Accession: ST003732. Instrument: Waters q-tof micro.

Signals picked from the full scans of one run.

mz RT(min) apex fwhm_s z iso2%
857.734 7.32 1.9e3 2 1 -
778.689 7.32 1.8e3 2 - -
708.503 7.32 1.7e3 2 1 -
729.629 7.32 1.5e3 2 - -
745.608 7.32 1.5e3 3 - -
896.779 7.32 1.4e3 3 - -
883.749 7.32 1.4e3 3 - -
1058.852 7.32 9.0e3 3 1 -
921.772 7.32 2.0e3 2 - -
924.742 7.33 3.4e3 2 1 -
899.713 7.33 2.5e3 6 1 -
889.671 7.33 2.6e3 8 - -
1034.872 7.33 1.7e3 2 - -
857.745 7.35 1.4e3 2 - -
708.510 7.36 2.2e3 7 - -
799.668 7.36 2.1e3 4 - -
719.595 7.36 1.5e3 2 - -
186.222 7.36 1.6e3 8 - -
724.680 7.36 1.5e3 2 1 -
842.713 7.36 1.3e3 3 1 -
226.952 7.36 2.4e3 51 - -
996.794 7.36 1.5e3 2 - -
982.817 7.36 1.4e3 1 - -
934.880 7.37 2.4e3 2 - -
833.726 7.37 8.7e3 4 1 -
920.774 7.37 2.5e3 2 - -
997.803 7.37 1.7e3 3 1 22
922.773 7.37 1.4e3 3 - -
820.733 7.37 5.8e3 7 1 18
862.708 7.37 2.2e3 3 - -
997.828 7.37 1.4e3 1 - -
970.789 7.38 4.8e3 3 1 -
1084.868 7.38 3.9e3 3 1 27
815.654 7.38 2.2e3 2 - -
975.740 7.38 2.2e3 3 1 -
991.713 7.38 2.7e3 2 1 43
976.769 7.38 1.4e3 2 - -
1060.856 7.39 1.5e3 3 1 -
1011.803 7.39 1.4e3 3 1 -
823.680 7.40 5.2e3 8 - -
972.798 7.40 2.3e3 3 - -
949.726 7.40 1.5e3 3 1 -
745.631 7.40 7.2e3 3 1 18
944.775 7.40 4.8e3 3 1 -
781.705 7.40 4.0e3 3 1 -
664.457 7.40 2.5e3 8 - -
1069.350 7.40 2.2e3 1 1 57
985.796 7.40 1.5e3 1 1 -
850.728 7.40 1.4e3 3 - -
761.605 7.41 7.2e3 3 1 21
1068.350 7.41 1.9e3 3 - -
995.849 7.41 2.0e3 3 - -
1033.854 7.41 1.5e3 1 - -
824.673 7.41 2.4e3 6 1 -
847.728 7.41 1.7e3 2 - -
869.735 7.41 1.3e3 2 - -
839.652 7.42 5.9e3 8 1 -
846.740 7.42 5.2e3 9 1 -
859.748 7.42 3.4e3 8 - -
969.820 7.43 1.1e4 3 - -
631.470 7.43 2.9e3 6 - -
971.817 7.43 2.2e3 4 1 38
990.787 7.43 1.8e3 2 - -
795.712 7.43 1.7e3 2 - -
968.805 7.44 1.1e4 3 - -
994.821 7.44 2.7e3 4 1 -
875.715 7.44 2.6e3 2 - -
964.777 7.44 2.0e3 3 - -
615.495 7.44 1.4e3 7 - -
1056.841 7.44 5.0e3 1 1 -
947.778 7.44 3.3e3 3 - -
860.741 7.44 1.8e3 1 - -
882.752 7.44 1.5e3 3 - -
547.471 7.45 2.4e3 5 - -
1020.832 7.45 1.6e3 3 - -
821.752 7.45 1.5e3 1 - -
1033.836 7.45 2.0e3 3 - -
824.701 7.45 1.5e3 2 - -
991.792 7.45 1.4e3 3 - -
980.809 7.45 1.4e3 2 - -
708.531 7.45 1.6e3 1 - -
760.587 7.45 1.5e3 3 - -
924.788 7.45 1.4e3 2 - -
844.739 7.46 1.1e4 11 1 -
925.727 7.46 5.5e3 8 1 -
865.668 7.46 3.8e3 9 - -
885.765 7.46 3.3e3 9 - -
912.778 7.46 2.4e3 6 1 -
850.692 7.46 2.3e3 3 1 -
941.700 7.46 5.3e3 6 1 -
961.800 7.46 5.2e3 6 1 29
892.680 7.46 2.0e3 2 - -
994.812 7.46 1.8e3 2 - -
935.781 7.47 5.1e3 2 1 -
872.764 7.47 4.3e3 8 - -
866.680 7.47 2.4e3 3 - -
918.691 7.47 1.6e3 3 - -
603.532 7.47 2.6e3 6 1 -
821.731 7.47 1.5e3 3 - -
601.520 7.47 7.6e3 5 1 -
915.683 7.47 6.3e3 3 1 -
790.559 7.47 2.6e3 9 1 -
924.815 7.47 1.8e3 1 - -
860.757 7.47 1.7e3 3 - -
840.649 7.47 1.6e3 3 1 -
940.814 7.47 1.4e3 3 1 -
899.712 7.48 6.7e3 3 1 -
868.738 7.48 5.4e3 3 1 -
780.702 7.48 3.0e3 2 - -
968.723 7.48 2.3e3 1 - -
550.492 7.48 1.6e3 3 - -
573.483 7.48 1.4e3 4 - -
814.644 7.48 1.4e3 3 - -
909.766 7.48 2.4e3 3 1 -
1006.812 7.48 1.3e3 1 - -
962.808 7.48 3.0e3 3 - -
873.698 7.48 2.3e3 2 1 -
889.665 7.48 2.1e3 2 1 -
722.513 7.48 1.8e3 3 - -
924.777 7.48 1.6e3 2 - -
755.699 7.48 1.6e3 3 - -
917.697 7.49 3.8e3 6 - -
937.796 7.49 2.8e3 6 1 -
917.782 7.49 2.0e3 2 - -
972.802 7.49 5.5e3 5 - -
891.682 7.49 5.4e3 6 - -
993.733 7.49 2.2e3 3 - -
781.698 7.49 1.8e3 5 - -
1006.823 7.49 1.4e3 2 - -
914.792 7.50 3.0e3 2 1 88
974.807 7.50 2.9e3 4 1 -
977.759 7.50 2.2e3 3 - -
549.482 7.50 1.6e3 3 - -
708.508 7.50 1.5e3 4 - -
970.803 7.50 1.4e3 3 - -
911.780 7.50 3.5e3 5 - -
847.759 7.50 1.5e3 1 - -
840.666 7.50 1.4e3 2 - -
892.681 7.50 2.5e3 3 1 -
917.765 7.50 1.7e3 2 - -
963.819 7.50 1.6e3 3 - -
834.743 7.50 1.5e3 5 - -
946.786 7.51 1.0e4 4 1 -
987.815 7.51 3.2e3 4 1 -
721.504 7.51 3.0e3 6 - -
919.700 7.51 1.3e3 4 - -
967.715 7.51 3.9e3 4 1 38
1059.855 7.51 2.3e3 4 - -
994.733 7.51 1.7e3 4 1 -
951.742 7.51 4.5e3 4 1 36
892.690 7.51 2.5e3 4 - -
886.768 7.51 2.5e3 6 - -
943.712 7.51 2.0e3 5 - -
978.758 7.51 1.5e3 5 - -
875.708 7.52 4.5e3 7 - -
873.767 7.52 2.1e3 5 - -
916.681 7.52 1.7e3 2 - -
627.532 7.52 1.3e3 4 - -
849.695 7.52 5.0e3 11 - -
973.801 7.52 3.7e3 2 - -
709.521 7.52 1.5e3 3 - -
847.742 7.52 2.6e3 1 - -
811.674 7.52 2.5e3 3 - -
900.721 7.52 2.0e3 2 - -
876.713 7.53 3.2e3 7 - -
688.603 7.53 1.8e3 2 - -
827.657 7.53 1.4e3 4 - -
1058.850 7.53 3.0e3 4 - -
850.700 7.53 2.7e3 11 - -
801.633 7.53 1.9e3 2 - -
786.660 7.53 1.9e3 2 1 -
899.788 7.53 1.9e3 8 - -
821.730 7.53 1.8e3 3 1 -
911.798 7.53 1.4e3 1 - -
827.644 7.53 1.4e3 3 - -
902.732 7.53 2.6e3 9 - -
693.560 7.53 2.0e3 2 1 -
186.221 7.53 1.3e3 10 - -
806.721 7.54 5.3e3 5 1 28
1034.829 7.54 2.1e3 1 - -
812.680 7.54 1.8e3 3 - -
780.707 7.54 8.3e3 3 1 18
785.661 7.54 3.6e3 3 - -
664.464 7.54 3.0e3 2 - -
889.781 7.54 2.0e3 2 1 -
928.747 7.54 2.0e3 3 1 -
899.774 7.54 1.5e3 2 - -
326.378 7.54 1.3e3 4 - -
848.742 7.55 1.9e3 2 - -
912.789 7.55 1.3e3 2 - -
1032.836 7.55 5.9e3 2 1 -
754.693 7.55 3.9e3 3 1 -
927.737 7.55 2.9e3 4 - -
973.809 7.55 2.3e3 2 - -
823.680 7.55 1.4e3 2 1 -
592.514 7.55 1.4e3 1 - -
338.342 7.56 3.5e3 15 - -
998.817 7.56 1.5e3 5 - -
149.024 7.56 4.8e3 78 - -
383.351 7.56 2.9e3 2 1 -
